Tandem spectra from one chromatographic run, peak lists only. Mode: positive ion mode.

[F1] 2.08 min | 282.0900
108.045 15
109.048 15
122.072 2
124.087 28
125.091 29
158.007 28
159.011 23
204.043 2
205.047 2
206.039 52
207.043 51
214.118 9
238.087 7
271.315 2
282.091 100

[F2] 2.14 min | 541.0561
92.049 3
108.044 19
116.028 4
156.011 100
271.032 72

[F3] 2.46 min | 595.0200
307.002 14
308.999 100
310.994 12

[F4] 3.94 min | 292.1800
95.086 100
155.107 10
215.128 16

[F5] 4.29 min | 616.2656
268.097 100
286.107 35
300.123 29

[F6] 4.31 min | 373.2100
268.097 100
286.107 38
300.123 18

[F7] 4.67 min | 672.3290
268.097 100
286.107 34
314.139 34

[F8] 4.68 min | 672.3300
268.097 100
286.107 34
314.139 34

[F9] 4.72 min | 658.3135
268.097 100
286.108 34
314.139 42

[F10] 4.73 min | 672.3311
268.097 100
286.107 35
314.139 35

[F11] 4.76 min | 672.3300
268.097 100
286.107 35
314.138 37

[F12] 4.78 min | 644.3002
268.097 100
286.107 36
314.139 27

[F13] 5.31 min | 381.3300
94.047 1
95.016 1
113.017 1
129.048 16
131.027 2
145.043 21
146.050 1
147.022 1
160.113 1
163.197 1
213.866 1
347.288 2
363.320 8
365.298 3
381.330 100

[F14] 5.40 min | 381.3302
83.875 1
129.048 12
129.070 1
131.027 1
145.043 15
147.023 1
347.291 3
363.320 8
365.299 4
381.330 100

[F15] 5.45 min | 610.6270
281.296 32
282.279 100
283.262 10
299.305 22
309.327 37
310.310 91
327.338 19
565.568 46

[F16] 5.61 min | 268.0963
90.977 69
158.964 20
184.112 3
212.107 12
268.097 100

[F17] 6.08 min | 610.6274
281.295 37
282.279 100
283.263 13
299.305 24
309.326 39
310.310 92
327.337 22
565.566 48

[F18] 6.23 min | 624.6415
309.326 34
310.310 100
327.337 25
593.598 24

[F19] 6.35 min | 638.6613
283.263 9
309.326 34
310.310 100
311.295 8
327.337 24
593.600 25

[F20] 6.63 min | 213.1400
88.076 5
113.017 1
129.048 21
130.983 1
131.027 5
145.043 34
147.022 2
179.099 8
195.131 22
197.111 9
213.142 100

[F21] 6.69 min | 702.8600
90.977 40
158.964 55
226.952 100
227.200 6
294.939 8
362.927 17

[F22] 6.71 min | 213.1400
88.076 5
113.017 2
129.048 20
130.982 1
131.027 5
145.043 33
147.022 2
179.100 7
195.131 19
197.111 9
213.142 100

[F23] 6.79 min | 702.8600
90.977 45
158.964 56
226.952 100
227.200 4
362.926 20
430.915 5

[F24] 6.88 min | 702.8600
90.977 35
158.964 45
226.952 100
362.927 19
430.912 6

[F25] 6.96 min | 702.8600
90.977 32
158.964 50
226.952 100
294.940 5
362.926 20
430.915 6

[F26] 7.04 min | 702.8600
90.977 37
158.964 48
226.952 100
294.939 7
362.927 21

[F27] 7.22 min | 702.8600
90.977 43
158.964 61
226.952 100
294.939 7
362.927 24
430.912 5

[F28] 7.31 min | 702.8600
90.977 39
158.964 56
226.952 100
294.939 4
362.927 22
430.914 6

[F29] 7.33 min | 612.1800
91.058 88
112.108 4
149.044 7
167.055 22
221.085 19
225.041 6
239.096 54
240.096 10
241.093 27
285.009 50
286.010 26
287.008 45
299.062 34
300.063 20
301.060 37
355.070 50
356.072 29
357.068 100
373.092 6
375.080 5
417.033 7
420.993 9

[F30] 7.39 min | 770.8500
90.977 35
158.964 54
226.952 100
362.927 23
430.914 9

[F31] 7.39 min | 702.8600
90.977 34
158.964 48
226.952 100
227.201 3
294.939 6
362.927 17
430.914 5

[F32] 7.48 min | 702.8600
90.977 50
158.964 60
226.952 100
294.940 8
362.927 21
430.917 8

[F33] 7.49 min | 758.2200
91.057 25
149.045 16
167.055 36
221.084 9
225.044 21
239.095 24
281.050 11
285.011 9
299.061 100
342.998 3
344.976 16
355.072 13
359.029 35
415.038 11
429.090 11
503.106 4

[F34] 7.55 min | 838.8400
90.977 22
158.964 49
226.952 100
362.926 24
430.911 15

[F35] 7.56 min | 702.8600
90.977 39
158.964 49
226.952 100
294.939 5
362.927 21
430.914 7

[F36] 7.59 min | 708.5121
200.953 4
327.079 11
383.141 25
439.204 44
495.266 100
551.329 54
607.391 56
663.455 46

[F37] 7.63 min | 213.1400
88.076 5
113.017 1
129.048 21
131.027 4
145.043 32
147.022 2
179.100 7
195.132 17
197.111 10
213.142 100

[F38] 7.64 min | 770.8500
90.977 36
158.964 59
226.952 100
294.940 4
362.927 23
430.917 7

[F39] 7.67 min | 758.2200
91.057 29
149.045 17
167.056 34
221.085 8
225.043 18
227.022 3
239.095 22
281.050 11
283.030 4
285.009 8
299.062 100
342.996 4
344.976 13
355.070 11
359.029 37
415.037 14
429.088 13
503.107 7

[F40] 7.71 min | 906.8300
90.977 28
158.964 40
226.952 100
294.939 4
362.927 29
430.915 21
498.901 4

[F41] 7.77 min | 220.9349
90.977 82
108.068 11
138.959 7
156.969 12
185.082 42
186.090 100
198.019 10

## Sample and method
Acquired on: Q Exactive
Sample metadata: run type: pooled QC
Project: Fungal Siderophores
